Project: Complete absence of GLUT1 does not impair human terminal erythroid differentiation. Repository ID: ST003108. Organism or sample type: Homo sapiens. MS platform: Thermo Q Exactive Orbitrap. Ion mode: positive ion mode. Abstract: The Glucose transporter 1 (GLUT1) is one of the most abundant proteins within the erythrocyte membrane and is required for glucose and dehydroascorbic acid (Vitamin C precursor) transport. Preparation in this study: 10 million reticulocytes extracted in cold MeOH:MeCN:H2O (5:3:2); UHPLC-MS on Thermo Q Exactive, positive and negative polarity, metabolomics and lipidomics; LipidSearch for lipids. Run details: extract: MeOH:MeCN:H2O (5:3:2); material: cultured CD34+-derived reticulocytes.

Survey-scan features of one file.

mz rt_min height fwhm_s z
144.048 2.48 2.6e4 3 -
694.464 2.48 1.1e4 6 -
512.415 2.49 2.1e5 4 1
435.202 2.49 2.0e5 2 -
479.228 2.49 1.9e5 2 1
398.232 2.49 1.0e5 2 -
323.170 2.49 7.6e4 2 -
688.520 2.49 5.1e4 2 1
233.120 2.49 4.3e4 2 -
517.371 2.49 2.8e4 4 1
561.396 2.49 1.7e4 4 -
797.586 2.49 6.8e3 7 -
279.144 2.50 7.9e4 2 -
386.220 2.50 7.4e4 2 -
391.176 2.50 6.5e4 2 -
189.094 2.50 6.2e4 2 -
561.360 2.50 5.8e4 2 -
601.352 2.50 5.8e4 3 -
228.232 2.50 3.5e4 2 -
147.047 2.50 1.4e4 2 -
496.420 2.50 1.4e4 3 -
406.748 2.50 8.1e3 6 -
121.064 2.50 6.6e3 2 -
429.318 2.51 1.9e5 3 1
81.045 2.51 1.7e5 4 -
600.467 2.51 7.9e4 5 1
473.344 2.51 7.2e4 4 1
644.494 2.51 5.7e4 3 1
195.123 2.51 5.6e4 3 -
401.341 2.51 3.7e4 4 1
407.336 2.51 2.6e4 3 -
452.394 2.51 2.0e4 4 -
239.149 2.51 2.0e4 3 -
480.308 2.51 1.9e4 3 -
415.320 2.51 1.5e4 2 -
695.415 2.51 1.3e4 2 -
315.229 2.51 1.1e4 5 -
96.069 2.51 9.1e3 6 -
716.446 2.51 8.0e3 4 -
385.292 2.52 1.4e5 3 1
